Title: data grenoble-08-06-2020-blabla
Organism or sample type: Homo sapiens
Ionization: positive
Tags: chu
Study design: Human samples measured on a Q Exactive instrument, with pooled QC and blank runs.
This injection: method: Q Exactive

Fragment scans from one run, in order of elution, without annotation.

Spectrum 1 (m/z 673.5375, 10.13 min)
60.0825 9
71.0747 4
86.0983 37
98.9859 3
104.1090 3
125.0018 24
184.0760 100
673.5370 53

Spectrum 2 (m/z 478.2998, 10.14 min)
55.0557 4
62.0617 12
67.0559 8
69.0713 5
79.0559 2
81.0716 9
86.0980 3
93.0716 2
95.0742 2
95.0874 8
98.9857 2
107.0876 2
109.1029 2
135.1191 2
157.2000 2
161.9976 2
222.7779 2
306.2822 3
320.2787 2
337.2783 27
460.2878 20
478.2976 100

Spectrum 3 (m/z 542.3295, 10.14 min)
55.0559 1
60.0825 3
67.0559 3
69.0717 2
71.0747 3
81.0716 3
86.0983 16
95.0873 2
104.1089 53
146.9839 15
337.2779 4
439.2264 1
483.2546 16
542.3293 100

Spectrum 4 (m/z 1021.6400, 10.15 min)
60.0824 12
71.0747 4
86.0982 36
104.1089 75
125.0018 17
184.0760 83
502.3352 3
520.3469 100
544.3473 3

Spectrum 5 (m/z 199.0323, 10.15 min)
55.9360 7
74.0982 19
78.9988 8
88.9702 3
97.0095 21
100.0776 6
106.9938 39
120.0255 3
125.0045 100
125.9630 2
128.9527 13
130.0101 5
135.9472 4
146.9634 16
148.0205 14
153.9582 5
158.0050 43
158.9636 8
169.9796 5
176.0159 41
176.9744 6
199.0326 3

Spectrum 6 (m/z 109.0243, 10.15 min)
67.0559 3
70.9438 2
74.9993 4
77.0028 11
86.0082 100
87.0059 24
95.0135 17
96.0113 3
98.0153 15
109.0245 6

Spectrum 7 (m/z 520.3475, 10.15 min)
60.0825 15
67.0560 2
71.0747 5
81.0716 2
86.0983 41
98.9859 2
104.1089 69
125.0018 22
184.0760 78
502.3360 3
520.3472 100

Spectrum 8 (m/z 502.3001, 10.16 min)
55.0557 3
57.0349 2
62.0617 14
67.0561 9
69.0715 3
79.0556 6
81.0716 7
86.0982 9
91.0560 9
93.0716 6
95.0874 6
98.9858 3
105.0715 4
119.0868 4
125.0016 3
129.0564 2
133.1026 4
163.0167 3
203.1824 2
361.2779 9
484.2885 22
502.2961 100

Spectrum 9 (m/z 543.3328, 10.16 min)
55.0558 1
60.0824 4
67.0560 2
69.0715 1
71.0746 2
81.0716 2
86.0983 14
87.1015 3
95.0875 1
104.1089 48
105.1121 10
146.9839 13
147.9874 1
184.0758 1
338.2822 4
483.2538 2
484.2583 14
543.3326 100

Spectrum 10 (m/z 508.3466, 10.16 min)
60.0824 7
67.0961 2
71.0749 3
86.0983 36
98.9859 2
104.1088 3
125.0018 21
184.0760 100
508.3469 64

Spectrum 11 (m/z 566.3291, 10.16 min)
60.0824 4
67.0560 2
71.0747 4
79.0560 2
81.0717 2
86.0983 17
91.0560 3
93.0718 2
95.0875 2
104.1089 64
105.0718 1
119.0875 2
146.9839 15
184.0761 2
383.2600 1
507.2555 16
566.3298 100

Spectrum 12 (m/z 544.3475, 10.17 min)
60.0824 16
71.0747 5
86.0983 47
91.0560 2
98.9860 2
104.1089 76
125.0018 24
184.0760 85
526.3359 2
544.3471 100

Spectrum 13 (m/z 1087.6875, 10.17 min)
60.0825 18
71.0747 7
86.0983 50
98.9859 3
104.1089 88
125.0018 24
184.0760 100
1087.6870 57

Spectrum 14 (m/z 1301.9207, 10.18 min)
60.0825 9
71.0747 5
86.0983 38
98.9861 4
104.1089 23
125.0018 22
184.0760 100
1301.9203 29

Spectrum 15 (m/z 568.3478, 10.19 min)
58.0670 2
60.0825 15
71.0746 5
79.0558 2
86.0983 43
91.0564 2
93.0721 2
98.9859 2
104.1090 65
125.0019 23
184.0761 66
550.3320 2
568.3477 100

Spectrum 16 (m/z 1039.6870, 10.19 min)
60.0825 17
71.0747 6
81.0717 2
86.0983 42
98.9860 2
104.1089 87
125.0018 21
184.0761 100
502.3363 4
520.3465 4
1039.6870 62

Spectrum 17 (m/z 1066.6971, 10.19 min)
56.0511 2
58.0668 3
60.0825 18
71.0747 7
86.0983 48
87.1016 7
98.9860 3
104.1090 100
105.1122 12
125.0018 20
184.0761 80
185.0797 13
186.0805 6
335.1709 3
502.3357 2
1066.6819 54

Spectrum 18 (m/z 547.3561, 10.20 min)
58.0668 6
60.0825 16
67.0559 5
71.0748 11
81.0718 4
86.0983 65
87.1015 9
104.1090 100
105.1122 13
125.0019 19
127.0058 3
163.0180 5
184.0761 47
185.0795 11
186.0806 12
214.9423 4
256.0060 7
335.1711 12
502.3361 13
518.2244 4
520.3460 7
547.3575 5

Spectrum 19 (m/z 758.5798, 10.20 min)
60.0825 8
71.0748 4
86.0983 38
98.9861 3
104.1089 3
125.0019 23
184.0761 100
758.5798 63

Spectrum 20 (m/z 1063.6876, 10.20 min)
60.0825 14
71.0747 5
86.0983 41
104.1090 87
125.0019 22
184.0761 100
502.3355 3
544.3493 2
1063.6870 66

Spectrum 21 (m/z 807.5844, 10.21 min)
60.0825 14
71.0747 7
86.0983 50
87.1016 5
98.9861 4
104.1090 51
105.1122 2
125.0019 29
184.0761 100
185.0796 11
335.1706 2
520.3470 6
521.3494 2
807.5905 54

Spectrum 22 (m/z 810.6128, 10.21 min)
60.0825 10
71.0748 5
86.0983 43
98.9860 3
104.1089 11
125.0019 26
184.0761 100
810.6108 59

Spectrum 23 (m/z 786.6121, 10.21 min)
60.0825 8
71.0747 4
86.0983 38
98.9860 3
104.1089 3
125.0019 24
184.0761 100
185.0797 3
786.6087 60

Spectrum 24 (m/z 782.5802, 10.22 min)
60.0825 8
71.0747 4
86.0983 38
98.9861 3
104.1090 3
125.0019 23
184.0761 100
782.5803 66

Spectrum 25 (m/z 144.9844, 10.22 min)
62.9308 30
71.0510 6
81.0353 2
93.0386 3
99.0460 28
103.9574 6
121.9682 100
127.0410 7
144.9843 22

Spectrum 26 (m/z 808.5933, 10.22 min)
60.0825 10
71.0747 6
86.0983 44
87.1015 4
98.9861 4
104.1090 16
125.0019 26
184.0761 100
185.0796 8
186.0804 3
808.5927 61

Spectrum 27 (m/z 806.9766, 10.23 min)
60.0825 9
71.0747 5
86.0983 44
98.9861 4
104.1090 9
125.0019 26
184.0761 100
185.0797 3
806.9768 2

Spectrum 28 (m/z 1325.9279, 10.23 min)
60.0825 12
71.0747 6
86.0983 41
98.9862 4
104.1090 29
125.0019 22
146.9839 2
184.0761 100
1325.9224 30

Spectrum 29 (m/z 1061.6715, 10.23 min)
55.0559 3
60.0825 8
67.0559 5
69.0717 2
71.0747 5
81.0717 4
86.0983 28
95.0876 4
104.1090 100
146.9839 23
184.0763 3
337.2786 6
439.2265 3
483.2550 54
542.3283 5
1061.6696 87

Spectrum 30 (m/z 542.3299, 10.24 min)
55.0558 1
60.0825 3
67.0560 3
69.0716 1
71.0748 2
81.0717 3
86.0983 15
93.0718 1
95.0875 2
104.1090 55
146.9839 14
337.2779 5
439.2273 2
483.2550 16
542.3293 100

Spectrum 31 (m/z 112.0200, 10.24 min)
55.0558 2
70.9434 5
83.0872 4
88.0060 16
89.0038 100
96.9477 3
97.0112 12
98.0091 82
100.0128 30
101.0128 3
107.0142 6
112.0200 9

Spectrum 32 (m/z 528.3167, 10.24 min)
53.0402 3
55.0559 9
57.0352 8
67.0560 35
69.0716 7
79.0561 25
81.0717 23
91.0561 28
93.0718 24
95.0874 17
105.0718 15
107.0874 9
109.1031 6
117.0719 8
119.0876 12
121.1032 6
131.0875 8
133.1031 7
145.1033 5
147.1188 3
387.2946 99
528.3156 100

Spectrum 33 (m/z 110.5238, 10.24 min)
72.9389 2
78.0006 9
87.0059 100
88.0060 7
96.0112 14
97.0116 5

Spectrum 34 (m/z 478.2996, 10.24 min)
55.0559 10
57.0716 11
62.0618 22
67.0560 19
69.0716 9
71.0747 19
71.0872 7
81.0717 22
83.0874 7
86.0983 100
95.0874 18
98.9860 11
104.1090 7
109.1031 6
125.0020 27
163.0180 29
184.0761 14
306.2832 6
337.2784 35
419.2614 13
460.2881 33
478.2944 71

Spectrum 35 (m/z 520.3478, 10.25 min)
60.0825 16
67.0559 2
71.0748 5
81.0716 3
86.0983 45
95.0873 3
98.9860 3
104.1089 79
125.0018 25
184.0761 83
502.3394 3
520.3471 100

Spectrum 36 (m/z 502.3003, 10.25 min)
55.0559 5
62.0618 14
67.0560 13
69.0716 5
71.0747 7
79.0561 8
81.0717 10
86.0983 39
91.0561 9
93.0718 9
95.0874 8
98.9861 6
105.0718 6
107.0873 3
119.0875 6
125.0018 10
133.1032 3
163.0179 9
184.0762 5
361.2787 14
484.2894 20
502.3026 100

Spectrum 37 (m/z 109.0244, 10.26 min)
67.0558 3
70.9436 2
74.9994 4
77.0028 9
78.0005 3
86.0083 100
87.0059 38
95.0137 15
96.0113 6
98.0153 11
109.0242 6

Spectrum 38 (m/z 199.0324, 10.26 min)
55.9361 9
74.0982 21
78.9988 10
88.9702 3
97.0095 24
100.0777 6
106.9939 37
120.0258 3
125.0046 100
128.9528 10
130.0100 7
135.9472 4
146.9635 12
148.0207 15
153.9582 5
158.0052 43
158.9636 6
169.9804 2
176.0160 43
176.9744 4
199.0327 3

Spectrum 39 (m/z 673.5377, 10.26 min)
60.0825 8
71.0747 3
86.0983 37
98.9860 3
104.1089 5
125.0018 23
184.0761 100
673.5372 51

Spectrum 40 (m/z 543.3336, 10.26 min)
60.0825 3
67.0558 2
69.0714 2
71.0746 2
81.0715 2
86.0983 15
87.1015 2
95.0873 2
96.0908 2
104.1089 49
105.1056 1
105.1122 9
146.9840 14
184.0763 2
338.2809 4
440.2289 1
483.2577 3
484.2590 16
484.3260 1
543.3328 100

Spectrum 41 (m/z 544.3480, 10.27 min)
60.0825 12
67.0560 2
71.0749 5
86.0983 40
98.9859 2
104.1089 62
125.0018 20
184.0760 74
526.3372 2
544.3474 100

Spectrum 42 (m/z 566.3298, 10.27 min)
55.0558 1
60.0825 4
67.0559 3
71.0747 4
79.0560 2
81.0716 2
86.0983 20
91.0561 2
93.0717 2
95.0873 2
104.1089 63
119.0875 2
125.0019 2
146.9839 15
184.0757 5
383.2603 1
507.2548 15
566.3297 100

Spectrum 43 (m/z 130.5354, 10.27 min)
56.0510 6
60.9883 4
67.9367 8
70.0670 4
74.0254 4
76.0034 3
78.9988 11
84.0462 63
84.0827 72
85.0087 35
85.0861 6
86.0620 5
88.0062 5
93.0386 4
94.0140 3
97.0095 100
108.0248 30
112.0776 3
115.9666 4
120.0254 43
125.9636 8
126.9741 4

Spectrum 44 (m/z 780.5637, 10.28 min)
55.0560 2
57.0716 3
60.0825 7
67.0560 4
71.0747 6
71.0873 2
81.0717 5
85.1031 2
86.0983 43
95.0874 4
98.9861 2
104.1090 3
125.0019 19
146.9839 17
184.0761 77
780.5635 100

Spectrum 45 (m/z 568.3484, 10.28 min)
60.0825 15
67.0559 1
71.0747 5
86.0619 1
86.0983 41
91.0561 2
98.9861 3
104.1090 65
125.0018 21
184.0761 69
550.3336 2
568.3474 100

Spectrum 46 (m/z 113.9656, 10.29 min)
53.0613 4
68.0512 36
69.0713 4
72.0461 6
72.0826 4
72.9389 100
79.0558 4
83.0871 7
86.0616 6
86.0731 46
90.9495 35
91.0027 28
100.0077 10
104.0837 7
108.9600 8
113.9657 20

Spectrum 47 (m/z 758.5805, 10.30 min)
60.0825 9
71.0748 4
86.0983 38
98.9861 3
104.1089 3
125.0019 24
184.0761 100
758.5800 75

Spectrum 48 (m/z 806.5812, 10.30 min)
60.0825 9
71.0747 4
86.0983 40
98.9861 3
104.1090 3
125.0018 24
184.0761 100
806.5802 63

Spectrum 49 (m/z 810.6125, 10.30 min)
60.0825 8
71.0747 5
86.0983 42
98.9861 3
104.1089 3
125.0018 26
184.0761 100
810.6113 62

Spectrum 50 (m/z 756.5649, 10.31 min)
60.0825 8
71.0747 5
86.0983 39
98.9860 3
104.1089 4
125.0018 23
184.0761 100
756.5634 60

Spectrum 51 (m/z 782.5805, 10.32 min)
60.0825 10
71.0747 5
86.0983 41
98.9861 3
104.1090 3
125.0018 27
184.0760 100
782.5797 66

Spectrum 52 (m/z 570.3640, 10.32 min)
60.0825 9
71.0747 3
86.0983 39
98.9859 2
104.1089 5
125.0019 22
184.0761 100
570.3634 63

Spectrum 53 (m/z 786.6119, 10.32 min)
60.0825 9
71.0747 4
86.0983 39
98.9860 3
104.1090 3
125.0018 24
184.0761 100
185.0796 3
786.6095 58

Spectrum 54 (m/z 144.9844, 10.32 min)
57.0351 2
62.9308 25
71.0509 7
99.0460 22
103.9574 6
121.9682 100
127.0412 6
144.9843 19

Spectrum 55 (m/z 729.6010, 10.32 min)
60.0825 7
71.0747 3
86.0983 35
98.9860 3
104.1089 5
125.0019 23
184.0761 100
729.6010 56

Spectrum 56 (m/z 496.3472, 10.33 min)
60.0825 10
71.0747 4
86.0983 38
98.9859 2
104.1089 33
125.0019 22
184.0761 100
478.3355 2
496.3466 80

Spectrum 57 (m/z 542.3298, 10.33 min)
55.0559 2
60.0825 4
67.0560 3
69.0716 2
71.0748 2
81.0717 3
86.0983 16
95.0875 2
104.1090 54
146.9839 15
337.2787 5
483.2550 16
542.3293 100

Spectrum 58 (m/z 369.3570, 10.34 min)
55.0559 6
57.0715 6
67.0559 10
69.0717 9
81.0717 20
83.0875 7
93.0717 7
95.0874 19
105.0719 10
107.0874 8
109.1031 18
119.0874 9
121.1032 6
123.1189 6
133.1033 7
135.1188 15
147.1191 25
149.1347 6
161.1348 16
175.1508 7
243.2144 4
369.3566 100

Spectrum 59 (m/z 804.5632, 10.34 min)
57.0716 4
60.0824 2
67.0559 5
69.0717 2
71.0747 5
71.0874 3
79.0560 2
81.0717 5
86.0983 32
91.0562 4
93.0718 2
95.0876 5
104.1091 3
105.0718 2
119.0875 2
125.0020 5
146.9839 24
184.0760 16
256.0071 2
313.2787 2
621.4932 5
804.5633 100

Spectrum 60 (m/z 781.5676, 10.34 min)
57.0714 4
60.0825 9
67.0559 5
71.0747 6
71.0873 2
81.0717 5
86.0982 48
87.1015 5
95.0874 6
98.9861 3
104.1088 5
109.1031 2
125.0018 25
146.9838 22
184.0760 84
185.0797 8
781.5635 100
